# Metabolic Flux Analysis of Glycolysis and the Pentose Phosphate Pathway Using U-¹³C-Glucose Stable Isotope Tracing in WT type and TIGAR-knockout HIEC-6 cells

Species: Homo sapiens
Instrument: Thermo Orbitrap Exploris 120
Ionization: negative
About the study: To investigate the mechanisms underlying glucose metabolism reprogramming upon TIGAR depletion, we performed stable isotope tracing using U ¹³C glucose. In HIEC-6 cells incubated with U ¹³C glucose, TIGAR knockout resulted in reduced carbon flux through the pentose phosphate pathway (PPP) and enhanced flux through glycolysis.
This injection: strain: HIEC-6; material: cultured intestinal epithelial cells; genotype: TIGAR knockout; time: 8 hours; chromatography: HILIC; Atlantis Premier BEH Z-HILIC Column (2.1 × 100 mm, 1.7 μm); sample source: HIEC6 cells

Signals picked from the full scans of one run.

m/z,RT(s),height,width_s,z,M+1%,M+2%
137.892,468,2.1e5,4,-,-,-
114.934,469,6.2e5,1,-,-,-
117.929,469,1.5e6,3,-,-,-
114.934,470,6.3e5,4,-,-,-
190.986,470,1.9e5,52,-,-,-
168.989,470,4.5e5,7,-,-,-
118.927,471,3.5e5,1,-,-,-
136.892,471,1.6e6,1,-,-,-
135.895,472,6.0e5,3,-,-,-
118.927,472,3.5e5,2,-,-,-
99.926,472,3.3e5,11,-,-,-
132.900,472,2.9e5,2,-,-,-
136.892,473,1.5e6,2,-,-,-
117.929,473,1.4e6,3,-,-,-
132.900,473,2.9e5,10,-,-,-
141.017,473,7.5e5,3,-,-,-
118.927,474,3.1e5,1,-,-,-
176.895,475,5.2e5,9,-,-,-
118.927,475,3.3e5,2,-,-,-
117.929,475,1.4e6,2,-,-,-
135.895,477,5.4e5,1,-,-,-
136.892,477,1.7e6,8,-,-,-
114.934,477,6.1e5,5,-,-,-
201.025,477,2.4e5,12,-,-,-
73.029,477,1.8e5,7,-,-,-
135.895,478,6.5e5,1,-,-,-
118.927,478,3.6e5,4,-,-,-
136.892,478,1.3e6,3,-,-,-
135.895,479,6.1e5,4,-,-,-
99.926,479,2.9e5,3,-,-,-
141.017,479,7.5e5,2,-,-,-
117.929,481,1.3e6,1,-,-,-
236.971,481,8.6e5,9,-,-,-
211.929,481,2.2e5,100,-,-,-
217.854,481,1.4e6,9,-,-,-
99.926,482,3.1e5,6,-,-,-
136.892,482,1.7e6,2,-,-,-
114.934,482,6.0e5,2,-,-,-
117.929,482,1.3e6,3,-,-,-
176.895,482,4.6e5,5,-,-,-
223.028,483,7.0e5,64,-,-,-
135.895,483,6.5e5,4,-,-,-
136.892,484,1.7e6,3,-,-,-
117.929,484,1.3e6,1,-,-,-
141.017,484,7.4e5,3,-,-,-
201.025,485,2.0e5,6,-,-,-
176.895,485,4.5e5,4,-,-,-
117.929,486,1.3e6,2,-,-,-
141.017,487,7.5e5,3,-,-,-
201.026,487,1.8e5,30,-,-,-
118.927,488,3.3e5,1,-,-,-
238.836,488,2.3e5,108,-,-,-
135.895,488,6.7e5,4,-,-,-
136.892,488,1.6e6,3,-,-,-
195.906,488,1.3e6,3,-,-,-
136.892,490,1.6e6,1,-,-,-
99.926,490,2.9e5,2,-,-,-
118.927,490,3.3e5,3,-,-,-
195.906,491,1.3e6,8,-,-,-
135.895,491,5.9e5,3,-,-,-
202.079,491,3.3e5,99,-,-,-
136.892,491,1.7e6,1,-,-,-
117.929,491,1.2e6,1,-,-,-
141.017,491,7.9e5,8,-,-,-
236.971,491,8.0e5,12,-,-,-
118.927,492,3.0e5,1,-,-,-
176.895,493,3.8e5,2,-,-,-
99.926,493,2.9e5,4,-,-,-
117.929,494,1.2e6,3,-,-,-
214.859,494,5.7e5,41,-,-,-
137.892,494,2.4e5,27,-,-,-
132.900,494,2.8e5,3,-,-,-
116.972,494,2.3e5,4,-,-,-
176.895,495,4.3e5,4,-,-,-
99.926,495,3.0e5,1,-,-,-
136.892,496,1.6e6,3,-,-,-
117.929,496,1.2e6,3,-,-,-
99.926,496,2.7e5,1,-,-,-
136.892,497,1.7e6,4,-,-,-
132.900,497,2.6e5,1,-,-,-
135.895,497,6.2e5,5,-,-,-
99.926,497,2.7e5,2,-,-,-
118.927,498,3.3e5,5,-,-,-
117.929,499,1.3e6,5,-,-,-
141.017,499,6.8e5,2,-,-,-
176.895,499,3.6e5,8,-,-,-
132.900,499,2.7e5,2,-,-,-
199.851,499,2.7e5,2,-,-,-
135.895,499,5.8e5,3,-,-,-
99.926,499,2.6e5,2,-,-,-
195.906,500,1.1e6,4,-,-,-
141.017,500,6.6e5,1,-,-,-
114.934,500,5.6e5,3,-,-,-
118.927,500,3.2e5,2,-,-,-
136.892,500,1.7e6,3,-,-,-
168.989,501,4.4e5,21,-,-,-
114.934,501,5.9e5,2,-,-,-
132.900,501,3.0e5,4,-,-,-
199.851,501,2.7e5,2,-,-,-
136.892,502,1.6e6,3,-,-,-
195.906,502,1.0e6,1,-,-,-
118.927,502,3.2e5,7,-,-,-
137.892,502,2.3e5,21,-,-,-
114.934,502,5.0e5,2,-,-,-
199.851,502,2.8e5,12,-,-,-
141.017,503,6.6e5,4,-,-,-
99.926,503,2.9e5,3,-,-,-
223.028,504,9.3e5,21,-,-,-
116.972,504,2.3e5,3,-,-,-
132.900,505,2.8e5,3,-,-,-
159.939,506,1.7e5,28,-,-,-
236.971,506,7.0e5,42,-,-,-
73.029,506,1.7e5,30,-,-,-
117.929,506,1.2e6,6,-,-,-
195.906,507,1.0e6,3,-,-,-
141.017,507,6.5e5,2,-,-,-
136.892,508,1.6e6,1,-,-,-
176.895,508,3.0e5,7,-,-,-
141.017,508,6.5e5,2,-,-,-
195.906,509,8.7e5,4,-,-,-
118.927,509,3.1e5,2,-,-,-
141.017,510,6.5e5,2,-,-,-
116.972,510,2.2e5,6,-,-,-
168.989,511,5.0e5,9,-,-,-
141.017,511,6.4e5,3,-,-,-
168.989,512,4.9e5,5,-,-,-
117.929,512,1.2e6,3,-,-,-
118.927,512,3.0e5,2,-,-,-
271.940,512,2.1e5,116,-,-,-
136.892,513,1.6e6,3,-,-,-
135.895,513,6.6e5,3,-,-,-
118.927,513,3.1e5,1,-,-,-
99.926,513,2.5e5,3,-,-,-
132.900,514,2.5e5,3,-,-,-
176.895,514,2.7e5,6,-,-,-
136.892,514,1.5e6,2,-,-,-
223.028,515,1.1e6,10,-,-,-
114.934,515,5.4e5,5,-,-,-
118.927,515,2.9e5,3,-,-,-
229.930,516,3.1e5,129,-,-,-
192.911,516,2.7e5,2,-,-,-
136.892,516,1.4e6,1,-,-,-
117.929,516,1.1e6,1,-,-,-
192.911,517,3.0e5,3,-,-,-
195.906,518,7.5e5,2,-,-,-
141.017,518,6.0e5,1,-,-,-
168.989,518,5.0e5,1,-,-,-
114.934,518,4.7e5,2,-,-,-
136.892,518,1.7e6,3,-,-,-
135.895,518,6.2e5,12,-,-,-
132.900,519,2.9e5,10,-,-,-
99.926,519,2.5e5,7,-,-,-
199.851,519,2.4e5,48,-,-,-
117.929,519,1.2e6,8,-,-,-
118.927,519,3.1e5,5,-,-,-
168.989,520,5.0e5,2,-,-,-
141.017,520,6.0e5,5,-,-,-
114.934,520,5.4e5,8,-,-,-
192.911,520,2.6e5,2,-,-,-
195.906,521,7.4e5,11,-,-,-
136.892,521,1.6e6,2,-,-,-
191.984,521,2.4e5,7,1,6,-
165.837,522,2.1e5,15,-,-,-
192.911,522,2.5e5,7,-,-,-
99.926,522,2.4e5,3,-,-,-
217.854,523,7.4e5,50,-,-,-
191.984,523,2.4e5,4,-,-,-
168.989,524,4.9e5,2,-,-,-
136.892,524,1.5e6,3,-,-,-
116.972,525,2.0e5,37,-,-,-
168.989,525,5.2e5,2,-,-,-
154.947,526,1.7e5,7,-,-,-
119.947,526,1.7e5,19,-,-,-
168.989,527,5.3e5,2,-,-,-
160.936,527,3.1e5,2,-,-,-
136.892,527,1.6e6,3,-,-,-
117.929,527,1.1e6,3,-,-,-
191.984,527,2.0e5,6,-,-,-
73.029,527,2.0e5,11,-,-,-
160.935,528,3.0e5,2,-,-,-
132.900,528,2.8e5,9,-,-,-
141.017,528,6.0e5,5,-,-,-
118.927,528,2.9e5,5,-,-,-
168.989,529,5.6e5,3,-,-,-
117.929,529,1.1e6,1,-,-,-
165.837,529,3.1e5,5,-,-,-
136.892,530,1.6e6,3,-,-,-
248.973,530,1.7e5,41,-,-,-
135.895,530,5.7e5,2,-,-,-
99.926,530,2.4e5,1,-,-,-
154.947,530,1.9e5,1,-,-,-
117.929,531,1.1e6,6,-,-,-
92.928,531,2.1e5,15,-,-,-
165.837,532,3.5e5,2,-,-,-
99.926,532,2.5e5,9,-,-,-
159.939,533,2.4e5,22,-,-,-
135.895,533,5.9e5,2,-,-,-
165.837,533,3.5e5,1,-,-,-
168.989,533,6.0e5,5,-,-,-
191.984,533,1.9e5,4,-,-,-
